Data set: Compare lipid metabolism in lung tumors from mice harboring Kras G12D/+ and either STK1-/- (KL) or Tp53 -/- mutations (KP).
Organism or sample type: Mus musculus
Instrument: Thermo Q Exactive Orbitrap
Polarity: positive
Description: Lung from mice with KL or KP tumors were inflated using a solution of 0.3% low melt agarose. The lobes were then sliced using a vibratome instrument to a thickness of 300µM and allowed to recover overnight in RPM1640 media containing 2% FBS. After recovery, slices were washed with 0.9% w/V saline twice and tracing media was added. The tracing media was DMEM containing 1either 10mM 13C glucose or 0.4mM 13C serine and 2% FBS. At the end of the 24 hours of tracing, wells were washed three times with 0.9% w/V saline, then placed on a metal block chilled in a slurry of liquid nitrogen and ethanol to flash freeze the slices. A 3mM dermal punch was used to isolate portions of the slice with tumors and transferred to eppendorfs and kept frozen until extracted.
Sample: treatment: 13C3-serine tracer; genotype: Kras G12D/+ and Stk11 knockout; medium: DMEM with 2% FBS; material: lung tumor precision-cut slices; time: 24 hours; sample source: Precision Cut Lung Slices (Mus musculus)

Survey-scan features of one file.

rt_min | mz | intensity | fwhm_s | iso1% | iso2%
17.01 | 819.807 | 3.2e6 | 13 | 58 | -
17.01 | 722.666 | 1.5e6 | 12 | - | -
17.01 | 825.827 | 1.2e6 | 12 | 63 | -
17.01 | 552.498 | 7.2e5 | 13 | - | -
17.01 | 812.722 | 6.4e5 | 5 | 51 | 77
17.01 | 694.562 | 5.8e5 | 14 | - | -
17.02 | 961.898 | 2.3e6 | 52 | - | -
17.03 | 809.774 | 6.7e6 | 15 | 51 | 64
17.03 | 800.743 | 6.2e6 | 29 | - | -
17.03 | 827.834 | 8.5e5 | 13 | - | -
17.03 | 804.696 | 7.7e5 | 10 | - | -
17.04 | 801.747 | 6.2e6 | 27 | - | -
17.04 | 873.695 | 5.5e6 | 14 | - | -
17.04 | 821.814 | 2.8e6 | 12 | - | -
17.04 | 814.791 | 2.5e6 | 15 | - | -
17.04 | 823.821 | 1.9e6 | 13 | - | -
17.04 | 1007.867 | 7.3e5 | 7 | 35 | -
17.04 | 883.728 | 7.2e5 | 10 | - | -
17.04 | 830.844 | 6.3e5 | 14 | - | -
17.05 | 818.723 | 2.5e6 | 17 | 61 | -
17.05 | 818.804 | 2.5e6 | 14 | - | -
17.05 | 693.558 | 9.1e5 | 12 | - | -
17.05 | 850.729 | 6.9e5 | 11 | 68 | -
17.05 | 901.760 | 6.9e5 | 12 | - | -
17.06 | 821.733 | 3.2e6 | 17 | - | -
17.06 | 888.804 | 1.8e6 | 16 | - | -
17.06 | 889.668 | 1.3e6 | 13 | 68 | -
17.06 | 893.681 | 1.0e6 | 15 | - | -
17.06 | 828.837 | 6.6e5 | 13 | - | -
17.07 | 895.829 | 1.9e6 | 13 | - | -
17.07 | 890.782 | 1.3e6 | 28 | - | -
17.07 | 549.488 | 1.1e6 | 15 | - | -
17.07 | 855.745 | 9.1e5 | 25 | - | -
17.07 | 1028.864 | 8.0e5 | 41 | 81 | -
17.08 | 876.767 | 6.6e6 | 14 | - | -
17.08 | 736.645 | 5.2e6 | 10 | 57 | 15
17.08 | 808.770 | 4.9e6 | 27 | - | -
17.08 | 802.689 | 3.7e6 | 29 | - | -
17.08 | 891.817 | 3.6e6 | 14 | 58 | 85
17.08 | 874.698 | 3.1e6 | 15 | - | -
17.08 | 812.783 | 2.8e6 | 16 | - | -
17.08 | 915.786 | 1.3e6 | 8 | - | -
17.08 | 999.741 | 1.1e6 | 9 | - | -
17.08 | 829.841 | 9.6e5 | 12 | - | -
17.08 | 810.717 | 6.8e5 | 13 | - | -
17.08 | 941.800 | 5.7e5 | 4 | - | -
17.09 | 885.794 | 4.1e6 | 12 | 57 | 84
17.09 | 822.737 | 1.7e6 | 15 | 41 | 14
17.09 | 894.696 | 1.2e6 | 16 | - | -
17.09 | 840.766 | 1.0e6 | 9 | 85 | -
17.09 | 882.725 | 1.0e6 | 9 | - | -
17.09 | 983.864 | 9.2e5 | 55 | - | -
17.09 | 857.782 | 7.9e5 | 15 | - | -
17.09 | 886.737 | 7.7e5 | 10 | 53 | 73
17.09 | 917.723 | 5.8e5 | 13 | - | -
17.10 | 878.720 | 4.4e6 | 31 | 63 | -
17.10 | 892.678 | 1.4e6 | 15 | - | -
17.10 | 914.781 | 1.3e6 | 23 | - | -
17.10 | 913.769 | 1.1e6 | 24 | - | -
17.10 | 837.756 | 9.4e5 | 29 | - | -
17.10 | 890.815 | 2.7e6 | 43 | - | -
17.10 | 896.831 | 8.8e5 | 12 | - | -
17.10 | 885.736 | 6.7e5 | 15 | - | -
17.10 | 934.751 | 6.6e5 | 16 | - | -
17.11 | 891.684 | 1.0e6 | 28 | - | -
17.13 | 875.711 | 4.1e6 | 43 | - | -
17.13 | 889.809 | 3.3e6 | 14 | - | -
17.13 | 966.703 | 1.9e6 | 30 | - | -
17.13 | 527.485 | 6.9e5 | 10 | - | -
17.13 | 895.699 | 6.5e5 | 14 | - | -
17.14 | 816.704 | 5.8e5 | 13 | - | -
17.15 | 978.794 | 1.4e6 | 16 | 41 | -
17.16 | 884.733 | 8.9e5 | 15 | - | -
17.16 | 990.806 | 1.1e6 | 19 | 64 | 18
17.17 | 977.790 | 2.0e6 | 17 | - | -
17.18 | 968.709 | 4.6e6 | 18 | 63 | -
17.18 | 965.699 | 3.0e6 | 30 | - | -
17.18 | 986.793 | 1.2e6 | 19 | 64 | -
17.19 | 746.666 | 8.0e5 | 9 | 50 | -
17.20 | 900.775 | 3.9e6 | 16 | - | -
17.20 | 726.618 | 1.1e6 | 18 | - | -
17.20 | 935.754 | 5.9e5 | 13 | - | -
17.21 | 598.577 | 9.2e5 | 7 | - | -
17.21 | 903.782 | 5.8e5 | 19 | - | -
17.22 | 523.472 | 9.6e5 | 25 | - | -
17.22 | 970.715 | 9.4e5 | 17 | - | -
17.22 | 526.482 | 9.2e5 | 25 | - | -
17.23 | 833.743 | 2.8e6 | 30 | - | -
17.23 | 626.513 | 9.5e5 | 12 | - | -
17.23 | 919.697 | 8.2e5 | 20 | - | -
17.23 | 727.622 | 8.0e5 | 34 | - | -
17.23 | 989.802 | 1.9e6 | 20 | - | -
17.23 | 967.705 | 9.2e5 | 15 | - | -
17.23 | 927.776 | 6.8e5 | 7 | - | -
17.25 | 909.765 | 6.5e6 | 28 | 55 | 18
17.25 | 832.739 | 4.7e6 | 30 | - | -
17.25 | 981.858 | 2.3e6 | 58 | - | -
17.25 | 786.661 | 1.3e6 | 14 | - | -
17.25 | 960.782 | 1.3e6 | 18 | 52 | -
17.25 | 957.771 | 1.2e6 | 18 | 42 | -
